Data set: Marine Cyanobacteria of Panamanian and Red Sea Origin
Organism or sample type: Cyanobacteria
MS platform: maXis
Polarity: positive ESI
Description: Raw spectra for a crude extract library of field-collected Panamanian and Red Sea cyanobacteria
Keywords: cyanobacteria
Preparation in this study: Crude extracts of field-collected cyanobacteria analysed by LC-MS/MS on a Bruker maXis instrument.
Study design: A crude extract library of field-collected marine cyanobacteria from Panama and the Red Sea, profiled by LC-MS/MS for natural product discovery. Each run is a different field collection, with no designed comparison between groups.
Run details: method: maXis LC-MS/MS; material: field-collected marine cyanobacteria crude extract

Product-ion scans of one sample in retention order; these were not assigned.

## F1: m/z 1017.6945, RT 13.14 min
strong (>30%): 349.129 1014.719 1015.728 1017.686
medium (5-30%): 285.107 304.132 321.134 331.120 350.133 367.136 368.139 388.175 954.698 957.664 958.663 1013.713
weak (<5%): 257.121 259.137 267.104 342.167 351.144 386.180 407.180 725.484 782.568 842.556 845.537 903.609 905.563 906.580 952.682 953.673 955.721 959.676 960.673 1012.708

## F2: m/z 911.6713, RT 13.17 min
strong (>30%): 269.078 287.092 293.172 305.102 333.096 351.107 391.278 857.615 911.667
medium (5-30%): 259.098 261.117 294.181 309.094 313.285 327.157 330.126 348.134 366.167 379.171 392.274 405.257 407.173 425.174 448.193 639.277 693.381 699.525 799.537 800.526 802.538 805.530 908.938

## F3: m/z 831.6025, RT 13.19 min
strong (>30%): 831.596
medium (5-30%): 551.286 607.341 719.470 720.465 720.537 721.479 828.639
weak (<5%): 243.947 265.067 266.075 495.217 561.334 723.492 773.593 776.536 829.207 829.590

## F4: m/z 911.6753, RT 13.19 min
strong (>30%): 293.174 333.094 351.108 911.665
medium (5-30%): 229.093 238.124 247.098 259.090 269.087 277.104 287.081 294.180 305.102 315.084 333.175 348.152 351.255 361.161 370.121 379.173 391.283 407.174 425.164 503.257 565.239 579.245 580.261 583.948 639.268 799.555 805.513 831.600 857.601 858.607 909.628

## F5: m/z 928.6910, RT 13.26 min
strong (>30%): 925.693 926.671 928.681
medium (5-30%): 323.114 362.158 814.535 816.562 817.560 868.662
weak (<5%): 122.095 125.093 207.136 270.146 272.174 277.105 286.999 305.099 316.154 320.055 334.160 360.144 361.140 365.113 378.148 380.180 575.419 756.530 757.533 815.542 819.522 865.506 868.565 869.665 871.617 873.655 925.088

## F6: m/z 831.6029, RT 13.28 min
strong (>30%): 831.599
medium (5-30%): 719.471
weak (<5%): 91.040 237.080 247.062 265.069 283.086 286.094 319.200 376.178 379.221 391.283 463.303 477.208 495.215 525.507 533.274 538.304 551.266 589.340 590.329 607.347 608.345 609.352 645.370 720.478 721.480 722.487 769.577 773.585 774.596 775.534 828.620 829.310 829.613 829.674

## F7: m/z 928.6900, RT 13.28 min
strong (>30%): 926.676 928.686
medium (5-30%): 259.104 305.107 323.114 324.117 344.150 360.139 815.549 868.667 869.666 871.629 925.695
weak (<5%): 123.104 191.063 277.112 314.128 317.171 362.161 363.166 378.147 501.322 578.345 644.412 756.518 756.557 759.513 760.508 814.549 817.566 865.507 870.669 872.629 873.648 926.798 926.856

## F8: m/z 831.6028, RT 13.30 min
strong (>30%): 831.596
medium (5-30%): 719.471 720.473
weak (<5%): 177.112 265.073 267.088 283.077 285.100 391.283 392.288 552.301 589.333 590.334 607.344 608.341 645.403 663.396 721.475 722.483 773.578 775.527 828.207 829.615

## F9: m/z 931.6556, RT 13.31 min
strong (>30%): 323.111 928.683 929.688 931.647
medium (5-30%): 277.108 305.099 306.107 324.116 869.666 871.625 872.637 927.665
weak (<5%): 154.055 232.106 236.090 259.098 290.183 305.167 307.112 316.154 341.124 344.151 362.158 381.162 417.233 453.257 647.373 756.544 757.530 759.496 761.504 815.531 817.552 819.516 865.509 868.657

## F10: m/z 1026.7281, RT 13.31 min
strong (>30%): 418.187 1026.723
medium (5-30%): 183.155 354.166 372.187 373.184 915.604 966.702 967.712 993.582
weak (<5%): 419.181 683.258 969.702

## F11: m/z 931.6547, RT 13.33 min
strong (>30%): 323.113 928.682 929.689 931.650
medium (5-30%): 259.096 305.103 306.108 324.118 759.505 868.663 871.624 872.632 873.624 927.675
weak (<5%): 122.098 231.099 249.119 278.115 287.092 298.146 341.122 344.153 362.158 363.168 380.164 391.281 501.330 502.322 644.408 756.536 816.568 819.527 820.539 869.663 870.667 926.655

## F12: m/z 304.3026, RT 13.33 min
strong (>30%): 304.301
medium (5-30%): 212.238

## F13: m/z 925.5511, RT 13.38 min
strong (>30%): 259.097 323.112 362.158 521.251 799.548 816.559 868.660 869.661 871.630 925.548
medium (5-30%): 249.104 276.098 277.102 288.150 305.104 360.145 363.155 371.234 380.171 391.278 499.243 515.248 522.251 559.238 561.494 572.229 588.222 603.248 644.422 756.535 759.492 814.553 866.644 870.657 871.756 923.708

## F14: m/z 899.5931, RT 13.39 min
strong (>30%): 503.241 537.252 538.259 565.242 566.248 607.254 625.264 626.267
medium (5-30%): 400.203 465.233 477.271 494.260 520.261 521.259 539.251 547.237 567.229 575.215 581.264 606.267 608.257 624.261 781.498 831.592 832.601 885.555 886.546 897.578

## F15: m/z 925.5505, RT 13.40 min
strong (>30%): 277.108 323.112 362.160 816.565 868.664 871.629 925.551
medium (5-30%): 122.097 231.101 237.000 259.099 288.159 305.102 316.156 322.802 334.170 380.169 381.175 515.235 521.251 535.249 543.240 571.228 604.258 699.479 754.505 756.536 757.536 759.512 800.558 811.598 866.637 867.624 869.670 870.615 881.549

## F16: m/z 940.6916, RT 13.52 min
strong (>30%): 940.689
medium (5-30%): 302.175 328.158 356.151 374.165 392.173 557.274 629.244 630.255 811.624 828.556 831.598 833.612 881.667
weak (<5%): 829.577 830.570

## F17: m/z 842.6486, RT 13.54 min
strong (>30%): 235.097 621.354 733.491 734.502 785.589 840.634 842.643
medium (5-30%): 178.157 279.091 297.097 349.206 417.308 477.314 501.388 574.412 616.383 673.470 729.526 730.535 731.532 787.612 839.118 839.498 839.710 840.516

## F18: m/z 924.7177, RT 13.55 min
strong (>30%): 207.138 221.161 360.148 362.159 374.243 486.357 487.366 554.277 575.427 576.430 816.572 868.664 922.022 923.007 924.718
medium (5-30%): 277.104 287.101 316.183 318.179 364.163 486.199 488.358 551.265 866.653 867.641 921.610

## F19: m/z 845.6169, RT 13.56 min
strong (>30%): 845.612
medium (5-30%): 235.103 279.086 733.489 785.583 842.650 843.653
weak (<5%): 182.171 185.106 189.097 205.087 207.096 207.137 262.193 280.098 297.099 298.102 303.188 304.976 305.088 333.212 390.278 403.281 417.295 561.337 621.368 622.364 634.881 673.102 673.466 730.516 734.500 735.493 736.499 786.587 841.636

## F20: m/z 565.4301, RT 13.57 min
strong (>30%): 565.426
medium (5-30%): 282.283 562.386
weak (<5%): 309.336 310.308 450.679 563.330

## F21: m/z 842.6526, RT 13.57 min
strong (>30%): 235.099 279.088 840.626 842.644
medium (5-30%): 182.192 189.092 205.091 217.084 236.105 251.101 280.092 297.104 337.080 404.287 449.222 477.322 489.698 491.230 522.347 561.341 600.371 605.463 618.384 621.360 622.359 673.452 674.479 730.527 731.540 733.488 734.492 785.585 786.585 815.819 839.475 839.729

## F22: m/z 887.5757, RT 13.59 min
strong (>30%): 591.260 592.262 609.271 887.567
medium (5-30%): 531.237 532.242 548.241 549.249 550.252 559.233 560.236 593.264 608.261 610.272
weak (<5%): 503.240 515.243 558.229 590.249 594.265 611.275 869.556 870.555

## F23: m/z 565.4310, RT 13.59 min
strong (>30%): 565.424
medium (5-30%): 282.277 562.325
weak (<5%): 310.317 369.214 563.341 563.392

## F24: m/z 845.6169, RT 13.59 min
strong (>30%): 845.608
medium (5-30%): 561.340 730.523 733.477 734.499 842.643 843.649
weak (<5%): 235.097 267.166 269.102 277.214 279.086 280.091 297.090 403.281 418.302 477.332 492.326 509.242 574.430 603.346 604.452 618.398 621.365 622.364 623.374 673.466 731.529 732.535 735.509 738.520 785.593 786.601 841.606 842.199 842.539

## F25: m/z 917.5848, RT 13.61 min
strong (>30%): 551.265 552.271 917.577
medium (5-30%): 553.274 554.273 579.259 606.252 607.250 639.283 640.282 830.571 831.573
weak (<5%): 493.257 578.243 580.260 608.261 638.271 641.288 832.581 857.550

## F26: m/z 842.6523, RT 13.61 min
strong (>30%): 842.646
medium (5-30%): 235.096 279.085 297.093 298.102 621.368 673.461 728.501 730.524 731.527 733.482 734.501 785.600 840.504 840.635
weak (<5%): 205.089 207.100 217.080 251.085 305.204 506.277 561.330 565.434 571.908 618.405 623.374 735.505 786.594 787.598 839.556 839.704

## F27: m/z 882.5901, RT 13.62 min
strong (>30%): 531.238 559.236 591.259 592.265 609.268
medium (5-30%): 484.220 513.229 515.237 521.313 532.243 535.231 536.249 541.226 547.220 548.238 549.252 550.260 558.215 560.239 575.255 590.247 591.395 608.266 610.279 658.324 869.548 882.579
weak (<5%): 475.204 502.229 503.249 516.246 607.243 660.346 870.561 878.624 880.619

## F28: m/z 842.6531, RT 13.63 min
strong (>30%): 842.643
medium (5-30%): 207.099 235.096 279.085 280.084 297.093 305.173 561.336 604.447 618.394 621.356 673.461 674.468 730.518 733.486 734.492 785.584 786.589 840.619
weak (<5%): 162.095 183.068 189.092 217.083 236.100 243.071 251.090 261.072 361.228 449.222 506.278 522.314 622.360 728.506 731.529 735.486 787.603

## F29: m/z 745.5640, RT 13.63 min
strong (>30%): 745.555
medium (5-30%): 521.310 522.311 633.430 634.438
weak (<5%): 391.174 409.176 410.193 523.319 635.439 709.375 742.560

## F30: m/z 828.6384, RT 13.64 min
strong (>30%): 391.280 828.626
medium (5-30%): 194.133 207.130 222.161 235.099 279.098 283.080 322.198 351.206 379.278 392.279 393.289 463.299 480.335 481.321 575.425 576.420 719.475 825.544 825.655 826.629
weak (<5%): 321.203

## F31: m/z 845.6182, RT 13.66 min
strong (>30%): 845.608
medium (5-30%): 235.096 279.086 297.095 673.462 733.483 734.486 785.587 786.589 842.642 843.647
weak (<5%): 143.083 189.091 205.086 207.101 215.069 217.085 233.080 236.099 251.090 261.073 280.088 281.091 298.099 305.176 317.167 449.213 561.337 562.334 621.360 674.461 675.463 730.519 731.516 735.498 787.595

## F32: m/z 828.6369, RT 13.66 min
strong (>30%): 391.281 828.628
medium (5-30%): 193.117 194.128 207.134 222.154 251.093 267.157 279.080 297.087 321.212 322.206 350.246 368.207 392.286 392.923 393.284 480.325 553.266 575.431 804.482 825.644 826.650
weak (<5%): 165.085 279.156 378.281 410.284 463.296 716.506 717.472 719.462 826.541

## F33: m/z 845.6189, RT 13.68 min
strong (>30%): 845.614
medium (5-30%): 279.088 297.098 673.467 733.487 785.590 786.596 842.650 843.649
weak (<5%): 189.092 207.103 208.104 215.072 217.087 233.081 235.098 236.100 251.093 261.076 280.091 298.103 305.173 317.175 449.216 509.238 561.342 562.348 621.363 674.468 675.473 730.526 731.523 734.494 735.499 787.601 788.599

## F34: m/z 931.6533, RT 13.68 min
strong (>30%): 305.104 323.114 931.650
medium (5-30%): 145.108 209.077 221.079 223.083 231.101 241.086 245.079 259.095 259.810 277.106 286.098 287.090 295.119 297.121 306.110 324.116 325.116 365.132 374.156 375.158 389.244 394.223 435.231 587.367 759.499 846.607 870.666 871.644 872.639 873.655 927.650 928.696 929.682

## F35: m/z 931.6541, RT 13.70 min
strong (>30%): 305.102 323.113 931.648
medium (5-30%): 193.082 221.081 245.085 259.097 277.107 287.092 295.117 306.106 324.117 330.739 347.104 637.476 759.502 820.531 871.623 872.633 873.638 928.684 929.681
weak (<5%): 78.897 215.121 232.103 239.098 243.101 260.100 278.111 288.095 341.121 435.238 524.365 739.544 819.520 929.280

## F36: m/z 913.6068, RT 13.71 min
strong (>30%): 551.265 552.271 845.603
medium (5-30%): 346.156 538.238 547.230 553.272 554.268 578.255 579.262 606.255 607.247 608.256 638.267 639.279 640.279 733.477 785.582 830.563 831.567 832.594 843.655 846.605 847.595 847.636 869.589 870.495 885.547 909.560 910.576 911.808 913.614

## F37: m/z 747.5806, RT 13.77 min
strong (>30%): 747.578
medium (5-30%): 523.324 635.448 636.454 709.389 745.558
weak (<5%): 195.006 236.156 393.189 409.189 411.192 505.317 506.324 521.312 522.311 524.324 525.331 633.430 634.435 636.558 637.462 638.461 711.375 740.518 743.577 744.564 744.584 744.602

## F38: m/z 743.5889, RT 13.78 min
strong (>30%): 635.451 743.581
medium (5-30%): 179.037 241.087 259.089 372.204 393.204 411.198 483.332 506.303 521.303 523.328 524.333 633.430 636.452 705.214 741.715

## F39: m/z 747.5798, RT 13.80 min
strong (>30%): 747.577
medium (5-30%): 523.327 633.436 635.451 636.451 709.386 745.561
weak (<5%): 195.003 411.195 411.237 412.210 503.307 505.314 506.312 521.302 524.327 634.433 636.539 637.457 710.389 711.377 711.421 743.579

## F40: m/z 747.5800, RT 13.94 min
strong (>30%): 635.449 745.558 747.574
medium (5-30%): 521.311 522.310 523.315 633.435 634.437 636.458 709.387
weak (<5%): 199.126 258.161 279.047 281.067 297.064 391.169 409.184 410.180 410.256 411.190 459.313 503.304 505.308 506.328 524.328 525.339 662.489 710.379 711.376 739.100 743.477 743.586 744.362 745.432
